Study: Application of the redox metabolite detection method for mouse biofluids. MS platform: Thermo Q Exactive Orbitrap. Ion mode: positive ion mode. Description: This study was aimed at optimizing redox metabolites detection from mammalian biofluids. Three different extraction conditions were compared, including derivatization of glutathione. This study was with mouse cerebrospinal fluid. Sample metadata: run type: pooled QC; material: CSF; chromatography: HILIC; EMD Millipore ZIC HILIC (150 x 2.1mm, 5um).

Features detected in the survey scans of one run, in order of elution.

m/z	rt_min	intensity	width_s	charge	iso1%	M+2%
686.200	0.90	1.9e4	9	-	-	-
138.055	0.90	1.9e4	23	-	-	-
306.300	0.92	2.9e4	110	-	-	-
91.054	0.92	2.6e4	39	-	-	-
173.118	0.92	2.5e4	9	-	-	-
738.659	0.92	2.4e4	32	-	-	-
279.180	0.92	2.3e4	18	-	-	-
172.141	0.92	2.3e4	23	-	-	-
250.891	0.92	2.1e4	27	-	-	-
337.143	0.92	2.0e4	15	-	-	-
221.074	0.95	2.5e4	21	-	-	-
280.162	0.95	2.3e4	32	-	-	-
238.180	0.95	1.8e4	14	-	-	-
337.296	0.97	2.8e4	71	-	-	-
866.810	0.97	2.3e4	23	-	-	-
240.142	1.00	2.4e4	60	-	-	-
118.068	1.02	3.1e4	539	-	-	-
304.899	1.02	2.7e4	84	-	-	-
211.200	1.02	1.9e4	15	-	-	-
126.091	1.05	2.5e4	47	-	-	-
860.766	1.05	2.3e4	27	-	-	-
452.394	1.07	3.0e4	200	-	-	-
444.404	1.07	2.9e4	101	-	-	-
682.595	1.07	2.7e4	23	-	-	-
496.420	1.07	2.2e4	14	-	-	-
832.238	1.07	2.1e4	9	-	-	-
173.118	1.10	2.4e4	24	-	-	-
187.133	1.10	2.2e4	27	-	-	-
136.076	1.10	2.2e4	35	-	-	-
120.044	1.10	2.0e4	11	-	-	-
370.431	1.12	2.8e4	24	-	-	-
137.025	1.12	2.5e4	38	-	-	-
154.086	1.12	2.1e4	14	-	-	-
167.081	1.12	1.9e4	17	-	-	-
129.091	1.12	1.6e4	14	-	-	-
99.055	1.15	3.1e4	56	-	-	-
249.206	1.15	2.8e4	50	-	-	-
550.217	1.15	2.1e4	9	-	-	-
198.001	1.15	2.1e4	21	-	-	-
238.099	1.15	1.8e4	17	-	-	-
278.247	1.15	1.8e4	11	-	-	-
411.179	1.17	2.4e4	11	-	-	-
196.126	1.17	2.1e4	18	-	-	-
140.126	1.17	1.9e4	21	-	-	-
137.096	1.17	1.9e4	23	-	-	-
155.047	1.20	2.5e4	12	-	-	-
223.096	1.20	2.3e4	11	-	-	-
686.200	1.22	2.5e4	32	-	-	-
240.180	1.22	2.1e4	35	-	-	-
400.350	1.22	2.1e4	18	-	-	-
118.065	1.25	1.8e4	26	-	-	-
449.293	1.27	3.1e4	32	-	-	-
600.466	1.27	2.5e4	11	-	-	-
116.071	1.27	2.2e4	33	-	-	-
853.801	1.30	3.2e4	89	-	-	-
621.439	1.30	2.7e4	56	-	-	-
145.122	1.30	2.6e4	14	-	-	-
410.186	1.30	2.6e4	20	-	-	-
760.218	1.30	2.3e4	26	-	-	-
131.107	1.30	1.7e4	12	-	-	-
448.349	1.32	2.8e4	48	-	-	-
120.044	1.32	2.4e4	26	-	-	-
235.180	1.32	2.1e4	18	-	-	-
326.146	1.32	2.0e4	18	-	-	-
210.170	1.35	2.7e4	26	-	-	-
629.553	1.35	2.5e4	27	-	-	-
405.299	1.35	2.4e4	26	-	-	-
926.813	1.35	2.1e4	36	-	-	-
384.253	1.35	1.8e4	8	-	-	-
247.226	1.37	2.7e4	62	-	-	-
332.005	1.37	2.3e4	42	-	-	-
767.693	1.37	1.8e4	14	-	-	-
293.174	1.37	1.7e4	6	-	-	-
120.089	1.37	1.7e4	15	-	-	-
183.101	1.40	3.3e4	370	-	-	-
279.180	1.40	2.4e4	59	-	-	-
193.170	1.40	2.2e4	20	-	-	-
866.810	1.40	2.1e4	14	-	-	-
275.164	1.40	1.8e4	6	-	-	-
369.351	1.42	2.9e4	26	-	-	-
158.165	1.42	2.4e4	12	-	-	-
616.477	1.42	2.4e4	27	-	-	-
404.235	1.42	2.3e4	26	-	-	-
172.141	1.42	1.7e4	12	-	-	-
252.188	1.42	1.7e4	20	-	-	-
439.382	1.42	1.6e4	23	-	-	-
872.767	1.45	2.9e4	83	-	-	-
242.284	1.45	2.9e4	113	-	-	-
317.149	1.47	3.1e4	151	-	-	-
203.143	1.47	3.1e4	230	-	-	-
291.252	1.47	2.7e4	299	-	-	-
121.101	1.47	2.4e4	23	-	-	-
372.318	1.47	2.2e4	27	-	-	-
91.054	1.47	2.1e4	27	-	-	-
195.138	1.47	1.9e4	17	-	-	-
388.341	1.47	1.6e4	12	-	-	-
839.785	1.50	2.6e4	84	-	-	-
284.294	1.50	2.4e4	81	-	-	-
333.299	1.50	2.1e4	38	-	-	-
370.431	1.50	1.8e4	9	-	-	-
